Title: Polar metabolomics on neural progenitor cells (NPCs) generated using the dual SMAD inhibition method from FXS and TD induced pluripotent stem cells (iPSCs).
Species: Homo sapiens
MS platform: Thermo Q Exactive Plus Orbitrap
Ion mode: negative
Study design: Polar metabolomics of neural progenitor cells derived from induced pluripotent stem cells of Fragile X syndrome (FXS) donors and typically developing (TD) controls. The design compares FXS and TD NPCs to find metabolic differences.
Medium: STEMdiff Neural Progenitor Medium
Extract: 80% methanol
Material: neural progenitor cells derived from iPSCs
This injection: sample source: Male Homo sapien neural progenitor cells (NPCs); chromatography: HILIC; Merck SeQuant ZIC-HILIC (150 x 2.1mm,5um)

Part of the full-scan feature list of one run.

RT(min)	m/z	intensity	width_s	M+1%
0.13	106.040	2.4e7	6	-
0.16	107.035	9.0e6	6	-
0.16	105.045	2.1e6	9	-
0.16	123.055	1.8e6	7	-
0.20	83.024	9.2e6	6	-
0.23	94.979	3.7e6	35	-
0.28	89.023	2.2e6	27	-
0.32	106.040	3.2e7	13	-
0.35	100.998	1.7e6	9	-
0.47	83.024	1.3e7	9	-
0.47	92.024	4.8e6	22	-
0.47	123.055	2.9e6	12	-
0.47	86.023	2.4e6	22	-
0.56	105.045	3.5e6	22	-
0.59	106.040	4.9e7	7	5
0.59	107.035	1.7e7	24	-
0.59	132.056	8.2e6	39	-
0.59	121.051	3.4e6	27	-
0.59	100.998	3.1e6	6	-
0.59	94.003	2.3e6	6	-
0.59	111.019	1.7e6	6	-
0.68	123.044	2.0e6	9	-
0.71	106.040	3.0e7	6	-
0.71	105.045	2.7e6	13	-
0.73	94.979	3.6e6	7	-
0.90	83.024	1.0e7	4	-
0.90	100.998	1.8e6	6	-
0.95	83.024	1.5e7	6	-
0.95	86.023	2.1e6	29	-
0.95	114.018	1.8e6	42	-
0.95	94.003	1.3e6	16	-
0.97	106.040	4.3e7	12	-
0.97	92.024	4.1e6	13	5
0.97	136.050	3.9e6	40	-
0.97	122.035	3.8e6	14	-
0.97	105.045	3.3e6	10	-
0.97	82.040	2.9e6	40	-
0.97	124.050	2.9e6	42	6
0.97	81.044	2.8e6	50	-
0.97	110.035	2.3e6	39	-
0.97	121.040	1.7e6	32	-
1.02	89.023	2.1e6	140	-
1.09	106.040	5.4e7	23	5
1.09	107.035	2.1e7	19	-
1.09	83.024	1.4e7	12	-
1.09	131.035	5.0e6	19	-
1.09	92.024	4.7e6	4	-
1.09	105.045	4.1e6	6	9
1.09	121.051	4.0e6	14	7
1.09	123.055	3.4e6	19	-
1.26	92.024	3.3e6	13	-
1.26	105.045	2.9e6	13	-
1.28	83.024	9.7e6	10	-
1.45	107.035	1.8e7	19	-
1.45	131.035	4.6e6	19	-
1.45	92.024	4.1e6	9	-
1.45	105.045	3.7e6	9	-
1.45	121.051	3.2e6	23	-
1.45	123.055	3.1e6	22	-
1.47	86.023	2.0e6	7	-
1.62	86.023	1.7e6	10	-
1.62	138.066	1.4e6	6	-
1.71	106.040	3.4e7	13	-
1.79	106.040	4.5e7	6	-
1.79	83.024	1.1e7	31	-
1.79	132.056	9.9e6	26	-
1.79	120.055	4.1e6	16	-
1.79	105.045	3.9e6	26	7
1.79	90.008	1.6e6	7	-
1.81	773.535	2.9e6	7	47
1.86	786.530	1.7e6	9	47
1.91	283.264	3.2e6	14	19
1.93	106.040	2.9e7	6	-
1.96	227.201	3.6e6	9	15
1.96	311.187	2.9e6	7	18
1.98	120.055	3.5e6	11	-
1.98	374.245	2.1e6	7	22
2.00	293.176	2.8e6	10	20
2.01	309.171	2.8e6	10	18
2.02	820.572	3.8e6	24	43
2.02	742.541	2.2e6	26	-
2.02	846.588	1.7e6	26	53
2.02	792.541	1.7e6	17	44
2.14	157.122	4.2e6	8	10
2.14	122.035	3.4e6	10	-
2.14	162.066	2.4e6	8	-
2.14	161.046	1.7e6	7	-
2.14	160.051	1.5e6	8	-
2.14	216.089	1.4e6	10	-
2.14	133.040	1.3e6	7	-
2.21	143.107	4.9e6	8	9
2.26	107.035	2.1e7	14	4
2.26	109.039	9.5e6	57	-
2.26	145.051	8.6e6	21	7
2.26	91.029	6.4e6	50	-
2.26	131.035	5.0e6	10	7
2.26	134.035	4.4e6	21	6
2.26	118.040	4.4e6	13	5
2.26	120.055	4.2e6	23	6
2.26	157.051	4.1e6	14	8
2.26	105.045	3.8e6	10	7
2.26	148.051	3.8e6	24	8
2.26	130.040	3.7e6	14	7
2.26	133.051	3.6e6	14	-
2.26	92.024	3.5e6	10	-
2.26	171.067	3.4e6	14	10
2.26	136.050	3.3e6	10	6
2.26	121.051	3.2e6	8	-
2.26	123.055	2.8e6	23	7
2.26	159.067	2.7e6	14	9
2.26	163.062	2.7e6	23	9
2.26	81.044	2.5e6	54	-
2.26	186.078	2.5e6	21	11
2.26	147.067	2.3e6	16	8
2.26	175.062	2.1e6	14	-
2.26	93.008	2.0e6	16	-
2.26	90.008	1.9e6	10	-
2.26	108.019	1.8e6	23	-
2.26	172.062	1.7e6	10	-
2.26	146.035	1.7e6	14	-
2.26	144.056	1.7e6	14	-
2.26	121.040	1.6e6	24	-
2.26	189.077	1.6e6	23	-
2.26	198.078	1.6e6	23	12
2.26	146.071	1.5e6	14	8
2.26	149.046	1.5e6	21	-
2.26	138.066	1.5e6	47	-
2.26	173.046	1.5e6	14	-
2.26	177.077	1.4e6	23	-
2.28	173.082	1.3e6	23	-
2.33	86.023	2.0e6	43	-
2.33	94.003	1.5e6	17	-
2.38	136.050	2.4e6	4	-
2.40	83.024	1.5e7	17	-
2.40	129.054	8.1e6	4	10
2.40	92.024	3.5e6	26	-
2.43	297.134	1.7e7	5	17
2.45	115.075	1.4e6	7	-
2.45	236.093	1.4e6	4	16
2.45	202.108	1.4e6	6	-
2.47	135.044	1.6e6	23	-
2.52	132.056	8.0e6	19	-
2.52	105.045	3.1e6	23	-
2.52	136.050	2.9e6	19	-
2.52	121.051	2.6e6	48	-
2.59	93.033	2.4e6	143	-
2.71	106.040	3.4e7	10	-
2.73	91.021	1.5e6	16	-
2.83	454.318	1.6e6	23	-
2.88	106.040	2.8e7	4	-
2.90	92.024	2.4e6	10	-
2.90	81.044	2.1e6	21	-
3.00	94.979	3.6e6	160	-
3.02	106.040	2.9e7	9	-
3.02	190.054	4.2e6	29	-
3.04	105.045	2.6e6	23	-
3.04	92.024	2.4e6	9	-
3.14	353.049	2.2e6	14	21
3.28	106.040	3.8e7	13	6
3.28	107.035	1.7e7	44	-
3.28	132.056	9.4e6	47	-
3.28	131.035	4.5e6	6	6
3.28	120.055	3.7e6	46	-
3.28	130.040	3.4e6	19	-
3.28	105.045	3.3e6	10	7
3.28	121.051	3.0e6	39	7
3.28	122.035	2.4e6	13	6
3.28	90.008	1.7e6	7	-
3.28	93.008	1.6e6	9	-
3.28	172.062	1.3e6	9	-
3.28	146.035	1.3e6	37	-
3.31	89.023	2.0e6	27	-
3.42	134.035	3.8e6	47	-
3.42	92.024	3.8e6	36	4
3.42	136.050	3.3e6	44	8
3.42	105.045	2.8e6	6	9
3.42	124.050	2.5e6	16	5
3.42	107.024	2.5e6	46	7
3.42	82.040	2.4e6	44	-
3.42	93.008	1.7e6	26	-
3.42	108.019	1.7e6	14	-
3.42	94.003	1.3e6	7	-
3.45	83.024	1.2e7	19	4
3.45	138.066	1.7e6	26	6
3.50	105.045	3.3e6	26	-
3.66	81.044	2.6e6	40	4
3.66	110.035	2.0e6	46	-
3.66	111.055	1.5e6	36	-
3.66	95.024	1.5e6	37	-
3.66	137.035	1.4e6	29	-
3.69	106.040	4.0e7	7	-
3.69	82.028	3.6e6	36	5
3.69	123.055	2.8e6	40	7
3.69	114.018	1.5e6	11	-
3.71	168.066	1.5e6	16	10
3.78	106.040	2.8e7	7	-
3.88	121.051	3.0e6	7	-
3.92	89.023	2.0e6	21	-
4.04	120.056	3.1e6	11	-
4.04	107.043	1.7e6	13	-
